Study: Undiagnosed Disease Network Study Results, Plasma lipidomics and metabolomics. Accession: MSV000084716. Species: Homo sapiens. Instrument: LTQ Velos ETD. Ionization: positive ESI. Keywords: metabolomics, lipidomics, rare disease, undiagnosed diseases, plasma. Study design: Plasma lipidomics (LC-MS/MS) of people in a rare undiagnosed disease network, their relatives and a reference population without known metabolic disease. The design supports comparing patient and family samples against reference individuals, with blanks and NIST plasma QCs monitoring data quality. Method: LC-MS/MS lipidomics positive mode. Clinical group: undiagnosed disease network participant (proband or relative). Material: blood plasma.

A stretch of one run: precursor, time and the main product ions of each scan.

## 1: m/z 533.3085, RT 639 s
Abundant (> 50 %): 474.8724
Less abundant (10–50 %): 515.4470, 497.4352, 347.9226, 415.8593, 492.8822, 279.2323
Low abundance (≤ 10 %): 304.9042, 322.9131, 288.9085

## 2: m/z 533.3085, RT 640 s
Abundant (> 50 %): 515.4052
Less abundant (10–50 %): 497.4594, 524.7692, 516.3287, 475.0190, 473.2741, 473.9131
Low abundance (≤ 10 %): 487.3838, 498.2923, 403.2429

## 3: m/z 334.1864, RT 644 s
Abundant (> 50 %): 317.2696
Less abundant (10–50 %): 316.2509, 299.2867, 101.0669, 115.0760, 97.1262, 171.0927, 99.1333, 169.1072, 113.1413

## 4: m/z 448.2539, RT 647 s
Abundant (> 50 %): 431.2491
Less abundant (10–50 %): 430.4007, 318.2853, 413.2444, 169.1597, 141.1454, 403.3659, 99.1068, 204.1743, 113.0794

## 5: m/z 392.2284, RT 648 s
Abundant (> 50 %): 375.1823, 374.1796
Less abundant (10–50 %): 149.0126, 357.2330, 280.1976, 113.0824, 99.1089, 157.1390, 279.2328, 332.1780

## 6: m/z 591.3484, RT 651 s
Abundant (> 50 %): 573.4784, 574.4459
Less abundant (10–50 %): 531.2123, 461.3476, 533.1855, 503.3824, 555.3233, 547.2470, 572.5272, 545.3633

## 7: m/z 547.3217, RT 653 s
Abundant (> 50 %): 529.4740
Less abundant (10–50 %): 528.6479, 530.3421, 487.3541, 417.3286, 489.2925, 511.2349, 459.3846, 512.2390, 503.3046

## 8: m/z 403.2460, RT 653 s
Abundant (> 50 %): 283.2637, 329.1502, 385.3065
Less abundant (10–50 %): 284.3215, 386.2946, 343.0937, 357.2161, 361.0655, 367.3394, 313.3145

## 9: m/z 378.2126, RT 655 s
Abundant (> 50 %): 360.2932, 361.3040, 115.1521
Less abundant (10–50 %): 248.1741, 157.1754, 123.1673, 141.1045, 111.1279, 343.2707, 95.0784

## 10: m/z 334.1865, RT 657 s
Abundant (> 50 %): 317.2185, 316.2205
Less abundant (10–50 %): 97.0889, 171.1772, 115.0384, 99.1366, 157.0789, 113.0723, 299.2305, 298.3688

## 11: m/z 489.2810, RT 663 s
Abundant (> 50 %): 471.3679, 480.7324
Less abundant (10–50 %): 472.2461, 401.1577, 429.2289, 453.2571, 377.0260, 359.1585, 433.2507, 445.2146

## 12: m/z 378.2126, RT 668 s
Abundant (> 50 %): 360.2676, 361.3213, 115.0786, 99.0337, 113.0804, 97.0970, 123.0644
Less abundant (10–50 %): 248.1081, 157.1090, 318.1594

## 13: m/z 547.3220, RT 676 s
Abundant (> 50 %): 529.4854
Less abundant (10–50 %): 530.3877, 528.6718, 487.2614, 417.2285, 511.5173, 459.2948, 512.3903, 503.4409
Low abundance (≤ 10 %): 489.3412

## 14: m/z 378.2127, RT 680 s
Abundant (> 50 %): 361.1574, 360.1858, 99.1097
Less abundant (10–50 %): 157.0652, 248.1444, 113.0618, 115.1533, 97.0688, 123.1378, 111.1436

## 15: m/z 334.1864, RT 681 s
Abundant (> 50 %): 317.2021, 316.1797
Less abundant (10–50 %): 171.1111, 169.0799, 299.2141, 204.2283, 113.0442, 115.1163, 149.0311, 109.0506

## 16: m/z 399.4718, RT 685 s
Abundant (> 50 %): 199.0731
Less abundant (10–50 %): 299.1624, 101.0959
Low abundance (≤ 10 %): 143.0102, 123.0414, 137.0572, 296.2964, 267.1199, 98.9840, 381.3162

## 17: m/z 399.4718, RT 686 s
Abundant (> 50 %): 299.1667
Less abundant (10–50 %): 199.0389, 358.4268, 381.2342
Low abundance (≤ 10 %): 311.2010, 339.1653, 353.3701, 269.1462, 363.2565, 382.1170

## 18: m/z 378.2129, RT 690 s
Abundant (> 50 %): 360.2532, 99.0956, 361.2434, 115.1480, 343.2855
Less abundant (10–50 %): 123.1190, 101.0654, 113.0848, 248.2260, 97.1319

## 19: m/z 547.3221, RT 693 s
Abundant (> 50 %): 529.2728
Less abundant (10–50 %): 530.3094, 487.2249, 417.2831
Low abundance (≤ 10 %): 459.2936, 489.3611, 503.3885, 512.3271, 511.4738, 501.5537

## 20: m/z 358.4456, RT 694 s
Abundant (> 50 %): 317.8424, 316.8334
Less abundant (10–50 %): 334.8444, 92.0672, 333.8377, 100.1076, 310.2821, 115.0752, 121.0836, 228.2341

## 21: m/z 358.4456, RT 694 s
Abundant (> 50 %): 341.1726
Less abundant (10–50 %): 340.3128, 299.1532
Low abundance (≤ 10 %): 313.3317, 323.2363, 326.2601, 227.1262, 271.0676, 312.2498, 301.2953

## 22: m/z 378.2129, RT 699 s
Abundant (> 50 %): 360.2468, 361.1353, 99.0697
Less abundant (10–50 %): 248.2502, 97.0773, 115.0643, 123.0476, 157.1443, 113.0046, 141.1066

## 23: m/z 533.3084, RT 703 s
Abundant (> 50 %): 474.8725
Less abundant (10–50 %): 415.8603, 347.9232, 515.4454, 492.8805, 497.4353, 533.3163, 322.9161
Low abundance (≤ 10 %): 473.4349, 473.8758

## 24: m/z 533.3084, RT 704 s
Abundant (> 50 %): 515.4912
Less abundant (10–50 %): 473.5291, 524.8793, 475.1022, 497.4278, 516.3443, 403.2311, 514.6736
Low abundance (≤ 10 %): 445.1968, 489.3426

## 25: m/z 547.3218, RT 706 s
Abundant (> 50 %): 529.4875
Less abundant (10–50 %): 530.4327, 528.7858, 487.2984, 417.2228, 489.3955, 459.3423, 512.3773
Low abundance (≤ 10 %): 511.4863, 501.3407

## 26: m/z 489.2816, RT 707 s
Abundant (> 50 %): 471.3483, 377.1208
Less abundant (10–50 %): 472.3052, 317.0770, 480.7396, 429.3607, 401.0808, 470.4131
Low abundance (≤ 10 %): 359.2245, 415.2485

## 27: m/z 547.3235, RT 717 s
Abundant (> 50 %): 529.4719
Less abundant (10–50 %): 530.4263, 528.4987, 417.3111, 487.3355, 459.2655, 489.3377, 511.4339
Low abundance (≤ 10 %): 512.2858, 473.3225

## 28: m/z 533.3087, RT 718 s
Abundant (> 50 %): 515.3668
Less abundant (10–50 %): 473.4368, 524.8039, 497.4768, 475.0995, 516.3283, 403.2396, 498.3378
Low abundance (≤ 10 %): 459.2693, 487.5069

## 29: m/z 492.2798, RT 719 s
Abundant (> 50 %): 474.4136, 475.2562
Less abundant (10–50 %): 473.5492, 362.1813, 432.3550, 457.2062, 123.0740, 456.3491, 157.0210, 111.1435

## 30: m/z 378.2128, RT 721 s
Abundant (> 50 %): 360.3916, 361.2618, 99.0730
Less abundant (10–50 %): 115.0466, 113.1272, 359.6714, 248.2054, 157.0860, 141.0901, 318.2371

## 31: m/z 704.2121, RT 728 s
Abundant (> 50 %): 669.1375
Less abundant (10–50 %): 686.5151, 447.1949, 445.2114, 687.5236, 695.2348, 373.0400, 371.1501, 446.2356, 223.1400

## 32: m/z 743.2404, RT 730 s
Abundant (> 50 %): 725.4526, 683.3632, 613.2601, 655.3919
Less abundant (10–50 %): 726.4863, 669.2859, 555.2316, 425.2503, 311.2218, 685.3942

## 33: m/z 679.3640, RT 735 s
Abundant (> 50 %): 661.2880, 662.3862
Less abundant (10–50 %): 549.3736, 621.4303, 435.2215, 623.3794, 223.0243, 644.4855, 591.3936, 548.6160

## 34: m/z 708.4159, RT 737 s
Abundant (> 50 %): 621.3525
Less abundant (10–50 %): 690.5687, 691.5923, 648.0953, 520.4171, 672.7560, 622.4499, 650.4778, 562.6461
Low abundance (≤ 10 %): 351.3721

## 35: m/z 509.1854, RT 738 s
Abundant (> 50 %): 453.1059
Less abundant (10–50 %): 223.0488
Low abundance (≤ 10 %): 279.0911, 397.0706, 453.7813, 297.1436, 241.0574

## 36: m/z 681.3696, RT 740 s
Abundant (> 50 %): 622.4141
Less abundant (10–50 %): 621.4599, 262.2974, 639.4771, 663.3992, 500.6575, 551.2788
Low abundance (≤ 10 %): 623.5120, 672.2466, 501.5994

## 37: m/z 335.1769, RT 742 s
Abundant (> 50 %): 279.1156, 243.1907
Less abundant (10–50 %): 271.1985, 223.0447, 277.2091, 317.2709
Low abundance (≤ 10 %): 215.1272, 281.1202, 213.1960, 193.1494

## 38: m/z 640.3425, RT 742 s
Abundant (> 50 %): 623.4171
Less abundant (10–50 %): 584.3260, 622.3931, 434.1813, 433.1036
Low abundance (≤ 10 %): 605.3373, 283.3195, 387.3996, 388.2200, 508.5526

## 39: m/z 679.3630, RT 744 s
Abundant (> 50 %): 662.5019, 621.4810, 282.7613, 664.8658, 258.2835, 478.3460, 623.8354, 645.7630, 558.1736
Less abundant (10–50 %): 262.2408

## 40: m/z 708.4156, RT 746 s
Abundant (> 50 %): 691.3698, 690.2626
Less abundant (10–50 %): 621.3947, 688.0760, 673.4815, 677.9911, 657.5016, 650.3372, 699.0596, 327.2491

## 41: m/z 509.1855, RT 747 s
Abundant (> 50 %): 453.1153
Less abundant (10–50 %): 222.9991
Low abundance (≤ 10 %): 279.1291, 397.0326, 454.0415, 297.1887, 241.0387, 491.4951

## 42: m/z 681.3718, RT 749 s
Abundant (> 50 %): 663.4186, 621.3476, 500.5014, 672.9749, 622.2986, 551.2761
Less abundant (10–50 %): 623.3878, 262.2126, 501.4755, 593.2674

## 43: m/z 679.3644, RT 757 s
Abundant (> 50 %): 661.4612, 662.4380, 619.2990, 549.4158
Less abundant (10–50 %): 621.1322, 591.4367, 660.6006, 491.3538, 547.1778, 644.2361

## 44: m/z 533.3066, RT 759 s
Abundant (> 50 %): 515.4186, 524.9020
Less abundant (10–50 %): 473.3745, 516.2980, 497.3696, 403.2508, 475.2403, 445.1597, 459.2683
Low abundance (≤ 10 %): 433.2672

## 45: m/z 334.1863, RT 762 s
Abundant (> 50 %): 317.1178
Less abundant (10–50 %): 316.0828, 101.1102, 97.1211, 115.1277, 99.0089, 169.0314, 113.0012, 157.0685, 109.0571

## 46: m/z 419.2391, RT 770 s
Abundant (> 50 %): 360.8395
Low abundance (≤ 10 %): 149.0238, 401.3054, 401.3359, 229.0021, 171.1353, 397.8670, 161.1505, 409.4337

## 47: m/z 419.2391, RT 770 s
Abundant (> 50 %): 401.2815
Less abundant (10–50 %): 363.1046, 275.1122, 402.2717, 127.1563, 293.1535, 359.2200, 361.0992, 331.2637
Low abundance (≤ 10 %): 337.2928

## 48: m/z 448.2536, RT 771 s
Abundant (> 50 %): 431.2054
Less abundant (10–50 %): 430.4697, 318.1931, 413.1635, 141.1032, 99.0420, 169.0795, 290.2216, 113.1356, 289.2419

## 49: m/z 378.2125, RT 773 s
Abundant (> 50 %): 360.2869, 361.2800
Less abundant (10–50 %): 99.1242, 97.0355, 115.0753, 141.1124, 123.1089, 318.1918, 113.0955, 157.1578

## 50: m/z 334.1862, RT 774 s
Abundant (> 50 %): 317.2429, 316.2721, 97.0564
Less abundant (10–50 %): 171.0941, 115.1116, 149.1472, 215.1903, 101.0772, 299.1198, 169.1181

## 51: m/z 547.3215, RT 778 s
Abundant (> 50 %): 529.4620, 530.4114
Less abundant (10–50 %): 528.6221, 417.1723, 487.3083, 489.3212, 459.3562, 512.2894, 511.4278
Low abundance (≤ 10 %): 538.7430

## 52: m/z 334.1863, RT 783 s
Abundant (> 50 %): 317.1514, 316.2891
Less abundant (10–50 %): 169.1825, 101.1389, 171.0803, 111.0784, 157.1373, 299.2339, 113.0666, 215.1521

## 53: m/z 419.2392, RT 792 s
Abundant (> 50 %): 360.8391
Less abundant (10–50 %): 149.0235
Low abundance (≤ 10 %): 167.0351, 123.0805, 113.0586, 97.1008, 335.8304, 99.0438, 164.1420, 392.1656

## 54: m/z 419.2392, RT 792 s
Abundant (> 50 %): 275.0839, 127.0974, 401.2735
Less abundant (10–50 %): 293.2416, 402.2249, 359.1514
Low abundance (≤ 10 %): 289.1852, 261.1163, 361.1216, 363.1814

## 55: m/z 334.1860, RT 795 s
Abundant (> 50 %): 317.2185, 316.2076
Less abundant (10–50 %): 115.1299, 101.1100, 157.0967, 171.0682, 97.0922, 169.0936, 167.1428, 99.0792

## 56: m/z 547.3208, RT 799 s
Abundant (> 50 %): 529.4291, 530.3320
Less abundant (10–50 %): 528.4666, 487.4406, 417.1692, 538.6016, 511.3451, 489.3331, 503.2811, 459.3389

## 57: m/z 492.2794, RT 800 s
Abundant (> 50 %): 474.4390
Less abundant (10–50 %): 475.2451, 432.2637, 362.2057, 156.9484, 457.3153, 473.4045, 123.0143, 447.3425, 483.3315

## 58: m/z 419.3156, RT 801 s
Abundant (> 50 %): 275.1202, 419.3117, 127.0995
Less abundant (10–50 %): 401.2897, 293.1830, 85.1196, 402.2420, 71.0765
Low abundance (≤ 10 %): 363.2738, 361.0260

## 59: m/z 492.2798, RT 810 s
Abundant (> 50 %): 474.4197, 475.2463
Less abundant (10–50 %): 362.3284, 270.2358, 432.2444, 473.4891, 457.1725, 483.7294, 123.0617, 113.0344

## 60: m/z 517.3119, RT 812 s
Abundant (> 50 %): 499.3495
Less abundant (10–50 %): 500.2990, 457.3429, 459.2218, 387.2590, 443.3402, 331.2523, 481.3298
Low abundance (≤ 10 %): 369.2719, 327.2352
